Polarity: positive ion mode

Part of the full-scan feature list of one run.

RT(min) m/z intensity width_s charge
3.96 139.992 8.1e0 3 -
3.97 729.221 1.0e1 3 -
3.99 422.163 2.7e1 4 -
3.99 114.980 7.1e0 7 -
4.00 130.968 3.6e1 15 -
4.00 102.093 2.8e1 13 1
4.00 114.974 1.4e1 5 -
4.01 236.936 8.1e0 4 -
4.02 111.986 1.3e1 8 -
4.02 355.068 1.2e1 3 -
4.03 111.022 3.4e1 33 -
4.04 115.966 1.4e1 3 -
4.06 664.081 5.3e1 4 -
4.06 665.088 4.9e1 3 -
4.06 310.041 2.2e1 3 -
4.06 593.132 2.1e1 4 -
4.07 445.120 1.7e1 4 -
4.08 727.217 3.7e1 3 -
4.08 478.559 3.1e1 3 -
4.08 959.133 2.6e1 3 -
4.09 155.004 1.4e1 3 -
4.11 322.177 1.7e1 4 -
4.13 431.098 3.1e1 3 -
4.13 169.055 1.2e1 3 -
4.13 112.022 1.2e1 5 -
4.13 115.969 1.2e1 4 -
4.13 114.973 1.0e1 4 -
4.14 102.094 1.9e1 10 -
4.15 155.001 1.8e1 10 -
4.15 901.147 8.1e0 2 -
4.16 610.274 1.6e1 3 -
4.16 1185.245 1.3e1 3 -
4.16 145.929 7.1e0 5 -
4.17 664.069 3.7e1 4 -
4.17 1129.332 2.6e1 3 -
4.17 117.935 9.0e0 9 -
4.18 156.969 8.1e0 5 -
4.19 611.167 3.3e1 6 -
4.19 102.012 1.0e1 5 -
4.20 112.016 1.7e1 21 -
4.20 184.995 1.0e1 4 -
4.20 201.012 9.1e0 6 -
4.21 111.984 1.7e1 4 -
4.21 115.964 8.1e0 4 -
4.22 100.508 1.2e1 8 -
4.23 186.962 3.5e1 5 -
4.24 115.972 1.1e1 6 -
4.24 158.006 9.1e0 3 -
4.25 102.018 7.1e0 6 -
4.28 449.110 2.7e1 3 -
4.28 341.139 2.0e1 3 -
4.28 112.963 1.2e1 5 -
4.29 1242.246 4.5e1 2 -
4.29 529.050 2.6e1 3 -
4.29 139.962 7.1e0 4 -
4.30 169.980 1.1e1 8 -
4.30 117.964 7.1e0 6 -
4.30 102.018 7.1e0 6 -
4.32 130.968 4.5e1 6 -
4.33 611.181 2.0e1 4 -
4.33 577.157 9.1e0 3 -
4.35 110.020 1.4e1 11 -
4.35 159.967 1.5e1 8 -
4.36 111.984 1.7e1 3 -
4.36 156.967 1.1e1 5 -
4.37 100.513 8.2e0 5 -
4.38 186.956 3.5e1 9 -
4.38 179.070 3.3e1 4 -
4.38 158.003 1.5e1 8 -
4.38 147.046 1.3e1 3 -
4.39 105.036 1.8e1 4 -
4.39 536.232 1.4e1 4 -
4.39 185.984 7.1e0 4 -
4.40 130.966 4.1e1 4 -
4.40 597.176 1.3e1 5 -
4.41 664.072 2.8e1 4 -
4.41 771.208 1.7e1 3 -
4.42 840.135 4.8e1 4 -
4.42 1302.268 2.6e1 3 -
4.42 627.845 2.4e1 3 -
4.42 1303.288 2.1e1 3 -
4.42 626.606 1.6e1 4 -
4.42 100.508 1.0e1 5 -
4.43 786.205 2.7e1 4 -
4.43 177.054 1.7e1 4 -
4.45 182.988 1.0e1 6 -
4.46 112.012 1.4e1 5 -
4.46 566.170 1.1e1 7 -
4.46 110.023 1.1e1 4 -
4.47 577.160 1.4e1 6 -
4.48 611.169 2.5e1 9 -
4.49 736.733 1.5e1 3 -
4.50 130.970 5.0e1 10 -
4.50 483.253 4.2e1 3 -
4.50 579.172 2.4e1 7 -
4.52 155.000 2.5e1 7 -
4.52 111.520 7.3e0 4 -
4.52 159.963 1.0e1 4 -
4.53 596.184 2.7e1 3 -
4.54 279.173 4.9e1 3 -
4.54 145.935 1.5e1 6 -
4.54 115.966 1.3e1 15 -
4.55 434.122 4.2e1 3 -
4.55 339.087 1.0e1 4 -
4.56 128.951 4.3e1 7 -
4.56 577.170 1.5e1 4 -
4.56 235.193 8.2e0 6 -
4.57 114.968 8.1e0 7 -
4.57 130.968 4.8e1 21 -
4.57 186.960 3.9e1 11 -
4.57 112.016 1.9e1 5 -
4.57 112.958 9.1e0 3 -
4.58 102.093 2.6e1 5 -
4.58 593.159 1.9e1 8 -
4.59 111.017 3.8e1 4 -
4.60 503.185 9.1e0 3 -
4.61 145.933 1.3e1 4 -
4.61 169.975 1.1e1 6 -
4.62 581.155 1.8e1 4 -
4.62 102.014 7.1e0 10 -
4.63 347.176 3.1e1 4 -
4.63 110.024 1.2e1 4 -
4.64 111.523 8.1e0 4 -
4.65 669.163 4.3e1 4 -
4.65 577.164 2.7e1 5 -
4.65 521.201 2.7e1 4 -
4.65 437.999 2.3e1 3 -
4.65 185.987 8.1e0 8 -
4.65 175.080 7.8e0 3 -
4.66 468.236 2.2e1 3 -
4.67 137.064 2.3e1 3 -
4.68 787.216 5.4e1 3 -
4.68 788.229 2.6e1 4 -
4.68 360.170 2.2e1 3 -
4.69 102.089 1.6e1 7 -
4.69 182.984 1.4e1 5 -
4.69 114.971 9.8e0 5 -
4.71 128.953 5.3e1 8 -
4.72 186.958 3.6e1 5 -
4.73 557.162 2.7e1 3 -
4.73 110.020 1.6e1 8 -
4.73 169.981 1.3e1 10 -
4.73 156.971 1.2e1 2 -
4.74 595.177 2.9e1 4 -
4.74 625.184 9.8e0 5 -
4.75 655.199 3.4e1 4 -
4.76 130.970 4.9e1 4 -
4.78 155.003 1.7e1 5 -
4.78 156.969 1.4e1 4 -
4.79 186.964 3.4e1 4 -
4.79 112.958 1.3e1 6 -
4.82 182.975 1.5e1 5 -
4.83 577.166 2.8e1 6 -
4.83 624.276 2.0e1 4 -
4.83 112.019 1.6e1 4 -
4.83 758.365 1.0e1 4 -
4.84 678.090 2.9e1 5 -
4.85 147.047 5.5e1 3 -
4.85 186.960 4.3e1 13 -
4.85 823.211 4.2e1 4 -
4.85 679.096 2.9e1 4 -
4.85 833.217 2.3e1 3 -
4.85 165.059 1.8e1 3 -
4.85 840.150 1.1e1 4 -
4.86 595.164 2.7e1 3 -
4.86 1624.352 1.9e1 3 -
4.86 139.992 1.3e1 3 -
4.86 178.065 9.1e0 5 -
4.87 1594.383 2.3e1 4 -
4.87 565.143 9.1e0 4 -
4.88 793.202 3.6e1 4 -
4.88 798.167 2.1e1 4 -
4.88 824.652 1.7e1 4 -
4.88 776.249 1.7e1 4 -
4.89 648.080 2.7e1 4 -
4.89 770.209 2.3e1 4 -
4.91 100.511 1.5e1 9 -
4.92 111.020 4.9e1 32 -
4.92 803.208 2.5e1 3 -
4.92 112.965 1.6e1 6 -
4.93 115.967 1.7e1 10 -
4.93 114.976 8.1e0 6 -
4.95 321.061 1.6e1 4 -
4.96 110.022 1.4e1 5 -
4.96 145.930 9.4e0 4 -
4.96 578.172 1.2e1 4 -
4.99 671.186 3.5e1 6 -
4.99 976.323 2.4e1 2 -
5.01 690.198 4.3e1 3 -
5.01 624.289 1.6e1 4 -
5.02 801.223 1.7e1 6 -
5.03 158.007 1.5e1 6 -
5.03 139.993 1.4e1 3 -
5.03 339.081 9.1e0 4 -
5.04 701.189 1.2e1 4 -
5.04 102.023 8.1e0 5 -
5.05 184.989 8.1e0 5 -
5.05 139.027 8.0e0 6 -
5.06 130.969 5.1e1 17 -
5.06 589.210 1.0e1 4 -
